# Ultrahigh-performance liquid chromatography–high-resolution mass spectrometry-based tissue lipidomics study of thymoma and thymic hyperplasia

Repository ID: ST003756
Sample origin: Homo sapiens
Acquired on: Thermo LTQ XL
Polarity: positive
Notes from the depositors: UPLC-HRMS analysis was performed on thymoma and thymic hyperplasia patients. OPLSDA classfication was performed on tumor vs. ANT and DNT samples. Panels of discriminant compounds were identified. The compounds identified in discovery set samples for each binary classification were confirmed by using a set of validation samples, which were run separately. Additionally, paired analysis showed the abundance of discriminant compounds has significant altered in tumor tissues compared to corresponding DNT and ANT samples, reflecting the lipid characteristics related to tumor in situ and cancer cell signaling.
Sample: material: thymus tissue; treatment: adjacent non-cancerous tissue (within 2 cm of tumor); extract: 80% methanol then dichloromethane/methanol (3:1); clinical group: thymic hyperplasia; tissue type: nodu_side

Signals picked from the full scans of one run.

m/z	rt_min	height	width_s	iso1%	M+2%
336.326	5.17	1.9e4	14	-	-
267.983	5.17	1.7e4	10	-	-
409.017	5.17	1.2e4	10	-	-
431.351	5.18	6.0e4	8	18	-
360.324	5.18	4.7e4	8	18	-
792.553	5.18	3.3e4	10	-	-
198.120	5.18	2.7e4	7	-	-
384.360	5.18	2.1e4	25	-	-
814.557	5.18	2.0e4	9	48	-
505.759	5.18	1.6e4	3	-	-
806.665	5.18	1.4e4	10	79	-
287.074	5.18	1.2e4	11	-	-
962.528	5.18	1.2e4	5	-	-
806.532	5.20	5.3e4	11	51	-
990.524	5.20	1.1e4	8	68	-
828.550	5.21	3.6e4	5	65	-
199.994	5.21	1.6e4	14	-	-
338.332	5.21	1.5e4	14	-	-
433.367	5.21	1.4e4	10	-	-
132.102	5.23	1.1e5	68	-	-
201.645	5.23	1.8e4	11	-	-
251.144	5.23	1.6e4	17	-	-
807.624	5.23	1.3e4	8	-	-
720.538	5.23	1.3e4	8	49	-
338.334	5.23	1.3e4	23	-	-
807.598	5.25	3.4e4	12	-	-
675.675	5.25	1.9e4	7	-	-
698.556	5.25	1.2e4	6	43	-
799.968	5.25	1.1e4	18	-	-
806.605	5.26	7.8e4	10	50	10
806.545	5.26	7.7e4	11	46	12
806.631	5.26	2.9e4	8	50	-
806.504	5.26	2.7e4	9	45	-
766.574	5.26	2.6e4	9	54	-
198.121	5.26	2.3e4	9	-	-
738.506	5.26	2.2e4	7	46	-
496.472	5.26	1.6e4	7	-	-
807.506	5.26	1.3e4	9	-	-
757.593	5.26	1.2e4	12	-	-
806.682	5.26	1.1e4	8	-	-
